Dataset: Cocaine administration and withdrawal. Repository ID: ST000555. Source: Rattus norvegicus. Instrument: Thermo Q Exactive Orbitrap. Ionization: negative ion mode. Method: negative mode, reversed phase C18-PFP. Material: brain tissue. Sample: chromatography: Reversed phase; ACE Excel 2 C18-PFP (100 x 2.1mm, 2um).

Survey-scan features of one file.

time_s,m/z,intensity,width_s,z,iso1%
313,261.2,5.6e4,2,1,26
313,357.1,4.3e4,2,1,31
314,225.2,6.3e6,2,1,14
314,450.9,4.0e4,1,1,25
314,297.3,5.8e5,2,1,22
314,281.3,1.8e5,6,-,-
314,501.1,7.3e4,2,1,29
314,249.2,1.3e7,2,1,19
314,294.9,2.0e5,2,1,15
314,273.1,1.1e5,2,1,15
314,475.0,1.0e5,2,-,-
314,398.4,7.3e4,5,-,-
314,354.9,7.3e4,5,-,-
315,213.2,1.5e7,2,1,13
315,426.8,3.1e5,2,1,23
315,258.9,1.3e5,2,1,25
315,237.2,1.0e5,2,-,-
315,591.4,5.7e4,2,1,44
315,464.0,5.6e4,2,1,22
315,299.2,1.0e6,2,1,21
316,385.0,5.0e4,2,1,34
316,233.2,4.5e4,2,-,-
316,399.1,1.5e5,3,1,27
316,275.2,2.9e6,2,1,20
316,263.2,5.7e4,2,1,25
316,320.9,5.5e4,2,-,-
317,311.2,5.6e5,2,1,20
317,872.7,7.7e4,2,-,-
317,847.3,5.6e4,6,-,-
317,395.0,5.1e4,2,1,17
317,251.2,4.0e6,2,1,18
317,239.2,1.1e6,2,1,18
317,287.2,4.0e4,2,1,27
317,617.3,6.0e5,1,1,32
317,876.3,6.7e4,8,-,-
317,291.2,4.0e4,2,-,-
318,593.3,6.4e5,2,1,35
318,518.3,4.5e4,2,-,-
318,254.4,2.3e6,1,-,-
319,227.2,9.8e6,1,1,16
319,494.3,1.5e5,2,1,26
319,273.0,1.5e5,1,-,-
319,482.1,3.9e4,3,-,-
319,569.3,5.4e5,2,1,34
319,346.5,1.0e5,2,-,-
319,634.4,6.6e4,2,-,-
319,504.3,6.4e4,2,-,-
319,648.6,5.3e4,2,-,-
319,860.4,5.0e4,4,-,-
319,289.3,4.2e4,2,-,-
319,301.2,2.5e7,2,1,21
319,277.2,1.8e7,2,1,18
319,554.8,5.1e5,2,-,-
319,322.9,3.0e5,2,-,-
319,505.0,1.3e5,2,-,-
319,347.8,8.6e4,3,1,13
319,605.1,7.0e4,2,-,-
319,632.9,5.9e4,2,-,-
319,625.5,5.6e4,1,-,-
319,623.4,4.9e4,3,-,-
319,877.3,3.9e4,5,1,47
320,265.3,1.9e5,2,1,27
320,660.4,4.8e4,4,-,-
320,601.4,4.6e4,3,-,-
320,325.3,7.2e5,2,1,19
320,530.7,6.7e5,2,1,42
320,911.3,3.9e4,3,-,-
321,253.2,8.0e7,2,1,17
321,506.9,1.2e7,2,1,28
321,506.2,2.6e6,2,-,-
321,298.9,1.0e6,2,1,16
321,509.9,1.1e5,2,-,-
321,834.7,9.4e4,2,-,-
321,351.1,7.1e4,2,-,-
321,337.1,6.7e4,1,-,-
321,895.3,6.5e4,3,1,52
321,293.2,6.0e4,2,-,-
321,529.5,5.5e4,3,-,-
321,544.2,5.2e4,2,-,-
321,353.3,4.7e4,2,-,-
321,898.3,4.4e4,1,-,-
321,225.2,4.0e4,3,-,-
321,619.4,1.3e6,2,1,36
321,494.9,6.3e5,1,-,-
321,586.3,5.9e4,3,-,-
321,900.3,4.4e4,3,-,-
321,241.3,3.9e6,2,1,13
321,595.3,2.4e6,2,1,29
321,520.3,1.3e5,4,-,-
322,874.3,2.1e5,9,-,-
322,888.2,9.8e4,11,1,74
322,235.2,5.4e4,1,-,-
322,863.4,4.1e4,3,-,-
322,894.8,4.1e4,4,-,-
322,315.2,8.5e4,1,-,-
322,808.6,3.9e4,9,-,-
322,327.2,3.1e6,2,1,30
322,630.9,1.9e5,2,-,-
322,521.4,1.3e5,2,-,-
322,631.7,1.3e5,2,1,50
322,287.0,7.5e4,3,-,-
322,348.2,5.6e4,2,-,-
322,410.7,4.8e4,2,-,-
322,654.2,4.5e4,1,-,-
323,303.3,2.7e7,2,1,24
323,582.8,2.5e6,2,1,35
323,481.4,1.0e6,2,1,30
323,607.9,5.6e5,2,-,-
323,581.9,3.7e5,2,-,-
323,348.8,1.6e5,2,-,-
323,605.3,1.2e5,2,-,-
323,629.6,1.0e5,3,-,-
323,784.8,6.5e4,2,-,-
323,760.6,6.5e4,2,1,45
323,625.1,5.0e4,2,1,36
323,663.4,4.6e4,3,-,-
323,951.4,3.9e4,2,-,-
323,279.3,5.4e7,2,1,19
323,558.9,4.2e6,2,1,32
323,324.9,7.7e5,2,1,18
323,339.3,3.2e5,2,1,24
323,875.4,1.5e5,3,-,-
323,638.4,1.4e5,2,-,-
323,350.3,7.4e4,3,-,-
323,347.5,5.8e4,3,-,-
323,637.2,4.9e4,5,-,-
323,387.1,4.5e4,3,-,-
324,324.4,1.5e5,3,-,-
324,291.3,1.2e5,2,1,21
324,621.5,1.0e5,3,-,-
324,878.6,5.6e4,3,-,-
324,611.0,5.1e4,3,1,61
324,267.3,5.6e6,2,1,15
324,547.0,2.8e5,2,1,39
324,847.2,9.7e4,5,1,69
324,312.2,4.4e4,3,-,-
324,608.9,1.7e5,3,1,27
324,659.7,1.1e5,2,-,-
324,221.2,9.9e4,2,-,-
324,313.0,6.1e4,3,-,-
325,329.3,1.4e7,1,1,24
325,661.1,1.0e5,1,1,51
325,374.8,9.1e4,2,-,-
325,759.6,5.8e4,1,-,-
325,859.7,4.9e4,3,-,-
325,976.5,4.0e4,1,-,-
325,381.1,3.9e4,3,-,-
325,858.5,3.9e4,6,-,-
325,286.5,1.0e5,2,-,-
325,877.3,8.5e4,10,1,54
325,634.9,6.3e4,2,1,50
325,317.2,5.6e4,2,-,-
325,849.4,4.0e4,2,-,-
325,522.3,8.8e5,2,1,25
325,351.2,2.6e5,4,1,28
325,544.4,5.4e4,2,1,19
325,831.6,4.2e4,2,-,-
326,255.2,7.0e7,2,1,17
326,305.3,8.7e6,2,1,19
326,301.0,1.3e6,2,1,17
326,560.7,8.5e5,2,1,33
326,597.3,3.2e5,2,1,34
326,587.3,1.3e5,2,-,-
326,903.7,9.3e4,2,-,-
326,607.2,7.5e4,2,-,-
326,299.4,7.4e4,2,-,-
326,359.2,5.7e4,2,-,-
326,367.6,5.3e4,1,-,-
326,818.3,5.2e4,2,-,-
326,287.5,4.5e4,2,-,-
326,980.0,4.5e4,2,-,-
326,896.4,4.4e4,1,-,-
326,812.7,4.4e4,2,-,-
326,510.9,7.8e6,2,1,33
326,559.6,7.9e4,4,-,-
326,857.5,5.5e4,14,-,-
327,902.4,8.9e4,6,1,81
327,861.6,5.9e4,3,-,-
327,473.3,2.3e6,2,1,30
327,537.0,9.2e5,2,1,29
327,536.1,2.0e5,3,-,-
327,293.4,1.5e5,2,1,16
327,267.3,2.0e5,2,-,-
327,498.3,1.6e5,3,1,39
327,549.4,8.9e4,2,-,-
327,518.6,4.8e4,2,-,-
327,850.3,4.1e4,3,-,-
328,281.2,9.8e7,2,1,21
328,326.9,1.1e6,2,1,27
328,585.6,1.5e5,2,1,46
328,498.5,1.3e5,3,1,47
328,393.7,9.1e4,2,-,-
328,930.4,6.0e4,2,-,-
328,548.5,5.6e4,3,-,-
328,171.1,5.4e4,3,-,-
328,636.9,4.6e4,2,-,-
328,627.8,4.6e4,3,-,-
328,389.1,4.5e4,2,-,-
328,686.7,4.2e4,2,-,-
328,849.0,4.1e4,5,-,-
